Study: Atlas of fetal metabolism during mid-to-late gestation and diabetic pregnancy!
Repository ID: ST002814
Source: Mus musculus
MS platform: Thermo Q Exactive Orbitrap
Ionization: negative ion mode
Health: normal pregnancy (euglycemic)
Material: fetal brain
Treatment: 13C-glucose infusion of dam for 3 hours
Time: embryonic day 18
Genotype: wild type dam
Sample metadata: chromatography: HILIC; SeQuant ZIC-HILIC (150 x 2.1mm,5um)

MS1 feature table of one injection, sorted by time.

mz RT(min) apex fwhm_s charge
115.0746 1.97 2.5e7 12 -
199.1434 1.97 4.0e6 13 -
190.1431 1.97 3.5e6 12 1
129.0539 1.97 1.8e6 12 1
254.1147 1.97 8.8e5 12 -
182.0441 1.97 7.2e5 9 -
202.1067 1.97 4.7e5 13 -
159.1008 1.97 3.5e5 12 -
135.0433 2.02 1.3e6 19 1
112.9838 2.02 9.0e5 16 -
131.0695 2.02 5.7e5 19 -
101.0590 2.08 8.7e5 73 1
103.0383 2.08 4.6e5 25 -
169.0964 2.13 1.2e6 38 1
190.0525 2.13 3.9e5 32 1
170.9951 2.13 2.1e5 108 -
166.0525 2.19 3.6e6 151 -
186.1117 2.19 2.4e5 55 1
178.0492 2.19 2.3e5 39 1
179.0097 2.19 2.2e5 22 -
121.0277 2.34 9.1e6 35 1
134.0454 2.34 3.2e5 41 1
117.0539 2.39 5.1e5 42 1
125.0338 2.50 7.4e5 35 1
241.0814 2.50 2.3e5 32 1
194.0111 2.66 6.0e5 35 1
87.0434 2.72 3.5e5 61 1
162.0212 2.93 2.3e5 38 1
227.0657 3.04 2.1e5 32 1
204.0649 3.09 2.2e5 35 1
111.0183 3.30 1.3e6 38 1
218.1018 3.36 7.7e6 51 1
437.2115 3.36 4.6e5 35 1
240.0837 3.36 2.7e5 45 1
130.0491 3.46 4.5e5 19 -
385.1264 3.68 4.6e5 26 1
356.0272 3.68 4.0e5 23 1
134.0454 3.68 2.6e5 52 1
166.0161 3.74 7.9e6 39 1
164.0699 3.74 1.3e6 13 -
190.0702 3.74 3.2e5 45 1
89.0227 3.79 1.6e6 10 1
181.0488 3.84 1.9e6 32 1
92.0327 3.84 1.7e6 10 -
112.0498 3.90 2.8e5 39 -
160.0596 3.95 8.3e5 39 1
89.0193 3.95 3.1e5 32 -
196.0267 3.95 3.0e5 35 -
90.0260 4.00 1.1e7 13 1
164.0698 4.00 6.0e6 23 1
410.0850 4.00 1.3e6 22 1
89.0001 4.00 4.6e5 16 -
89.0444 4.00 3.0e5 13 1
166.0524 4.05 3.5e6 26 -
89.0125 4.05 8.2e5 13 1
89.0255 4.05 6.6e5 22 1
408.1387 4.05 4.0e5 29 1
89.0226 4.11 8.8e7 22 1
92.0327 4.11 2.7e7 22 1
187.0401 4.11 1.6e6 26 -
190.0501 4.11 9.0e5 26 1
186.0437 4.11 3.9e5 26 1
189.0470 4.11 2.6e5 26 -
90.0260 4.16 1.1e7 23 1
103.0383 4.16 1.1e6 49 1
243.0606 4.16 8.5e5 35 1
89.0319 4.16 6.7e5 19 1
89.0147 4.16 4.3e5 13 1
89.0283 4.16 3.1e5 13 1
111.0182 4.22 3.8e6 35 1
245.0763 4.22 4.2e5 32 1
89.0003 4.22 4.1e5 13 1
135.0644 4.22 3.0e5 36 -
89.0138 4.27 5.0e5 16 1
91.0382 4.27 3.3e5 36 -
89.0457 4.27 2.1e5 19 -
89.0326 4.33 4.4e5 16 -
89.0259 4.33 3.9e5 32 -
89.0446 4.33 2.9e5 29 1
89.0227 4.38 6.5e7 19 -
135.0294 4.38 1.1e6 38 1
92.0327 4.43 2.0e7 19 -
152.0005 4.43 3.2e6 26 1
396.0694 4.43 5.3e5 20 1
193.0700 4.49 1.2e6 32 1
217.0813 4.49 6.3e5 32 -
372.1026 4.49 3.6e5 19 1
119.0332 4.49 3.4e5 54 -
306.0561 4.54 1.4e6 19 1
128.0335 4.60 2.8e6 35 1
130.0855 4.65 8.3e6 42 1
103.0131 4.65 2.2e5 25 -
155.0079 4.75 2.6e5 29 -
187.0706 4.81 9.0e5 25 1
178.0703 4.86 3.6e5 28 1
144.0284 4.86 3.3e5 25 1
146.0441 4.91 5.0e6 25 1
267.0721 4.96 1.1e6 32 1
189.0387 5.02 1.9e6 22 1
203.0809 5.07 4.1e6 25 1
